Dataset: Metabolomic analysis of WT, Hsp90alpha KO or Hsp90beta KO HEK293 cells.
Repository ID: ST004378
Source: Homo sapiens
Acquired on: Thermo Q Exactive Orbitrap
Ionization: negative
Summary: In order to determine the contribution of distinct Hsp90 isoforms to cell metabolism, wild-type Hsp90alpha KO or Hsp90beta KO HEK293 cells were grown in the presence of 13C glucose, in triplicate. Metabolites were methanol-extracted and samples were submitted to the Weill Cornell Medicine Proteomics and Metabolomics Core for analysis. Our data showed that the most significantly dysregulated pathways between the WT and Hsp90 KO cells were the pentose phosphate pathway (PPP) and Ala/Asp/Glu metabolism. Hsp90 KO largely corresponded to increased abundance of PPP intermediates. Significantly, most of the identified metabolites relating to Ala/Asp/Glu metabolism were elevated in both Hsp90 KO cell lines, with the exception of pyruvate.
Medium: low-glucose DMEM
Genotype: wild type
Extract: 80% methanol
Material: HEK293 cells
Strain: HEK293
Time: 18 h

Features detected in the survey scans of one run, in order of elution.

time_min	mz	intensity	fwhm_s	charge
0.24	112.988	3.2e4	15	-
0.28	149.945	4.2e4	29	-
0.35	138.910	9.9e4	53	-
0.35	216.854	6.0e4	28	-
0.37	114.934	8.8e4	60	-
0.37	256.846	5.5e4	29	-
0.37	156.921	4.5e4	49	-
0.39	220.913	5.6e4	45	-
0.39	130.042	4.2e4	114	-
0.44	174.887	1.3e5	70	-
0.46	136.892	1.3e5	49	-
0.46	194.906	9.1e4	48	-
0.59	196.869	3.9e4	57	-
0.61	155.002	3.5e5	8	-
0.79	155.002	3.3e5	11	-
0.88	112.987	3.3e4	66	-
0.95	119.039	3.6e4	61	-
1.10	155.002	3.2e5	23	-
1.19	144.041	3.4e4	326	-
1.21	112.015	8.6e4	542	-
1.37	155.002	3.1e5	12	-
1.39	119.039	3.6e4	40	-
1.46	119.031	3.9e4	130	-
1.78	627.526	6.5e4	12	1
1.80	655.557	1.0e5	16	1
1.80	313.079	7.4e4	25	-
1.83	403.306	2.3e5	12	1
1.83	393.278	1.5e5	12	1
1.83	375.275	1.1e5	15	1
1.83	365.246	5.8e4	16	-
1.83	818.605	4.7e4	12	-
1.85	367.213	4.4e4	12	-
1.87	445.200	1.2e5	15	1
1.87	311.169	6.4e4	21	-
1.87	459.202	3.3e4	11	-
1.89	265.148	1.2e5	12	-
1.89	326.988	3.9e4	9	-
1.91	235.134	8.9e4	15	-
1.91	445.186	8.2e4	14	1
1.91	297.153	5.9e4	15	-
1.91	344.979	3.4e4	29	-
1.93	239.060	1.8e5	24	-
1.93	281.249	1.6e5	23	1
1.93	303.233	6.2e4	11	-
1.93	421.155	5.0e4	14	-
1.93	449.174	3.4e4	16	-
1.93	308.998	3.2e4	11	-
1.95	279.233	6.0e4	16	-
1.95	255.219	4.3e4	18	-
1.95	294.982	3.9e4	16	-
1.97	325.184	5.0e4	19	-
1.97	447.134	4.5e4	15	-
1.97	309.153	4.0e4	15	-
1.97	223.028	3.7e4	22	-
1.99	244.985	8.2e4	15	-
1.99	276.991	3.9e4	11	-
1.99	251.096	3.3e4	8	-
2.01	253.217	3.2e5	18	1
2.01	297.243	1.1e5	19	1
2.01	315.254	4.1e4	24	-
2.01	301.238	3.5e4	16	-
2.03	239.202	9.7e4	13	-
2.03	119.039	3.6e4	29	-
2.05	269.212	3.2e5	15	1
2.05	277.181	1.5e5	14	1
2.05	239.129	9.0e4	29	-
2.05	228.205	6.9e4	29	-
2.05	277.145	3.8e4	11	-
2.05	168.989	3.4e4	8	-
2.05	235.170	3.2e4	19	-
2.07	225.186	1.5e5	14	1
2.07	165.041	1.2e5	35	-
2.07	299.202	5.1e4	18	-
2.09	225.062	6.1e4	35	-
2.12	293.176	1.5e5	14	1
2.12	277.166	1.1e5	13	-
2.16	271.228	8.8e4	17	-
2.16	241.181	3.3e4	34	-
2.18	229.144	2.7e5	13	1
2.18	193.090	1.6e5	12	-
2.18	195.139	4.9e4	14	-
2.18	197.155	4.6e4	15	-
2.20	179.071	5.1e4	27	-
2.20	244.138	3.8e4	13	-
2.22	155.002	3.0e5	117	-
2.22	407.229	3.8e4	13	-
2.24	199.076	1.2e5	19	-
2.24	363.203	5.7e4	14	-
2.27	289.166	5.2e4	13	-
2.27	393.213	3.5e4	16	-
2.29	130.042	3.3e4	46	-
2.29	255.010	3.2e4	14	-
2.31	230.122	3.2e4	14	-
2.33	162.982	6.0e4	25	-
2.38	349.187	9.3e4	14	-
2.38	253.145	4.0e4	14	-
2.38	319.176	3.8e4	13	-
2.40	172.958	3.6e4	370	-
2.44	119.039	3.4e4	21	-
2.46	305.161	1.4e5	16	1
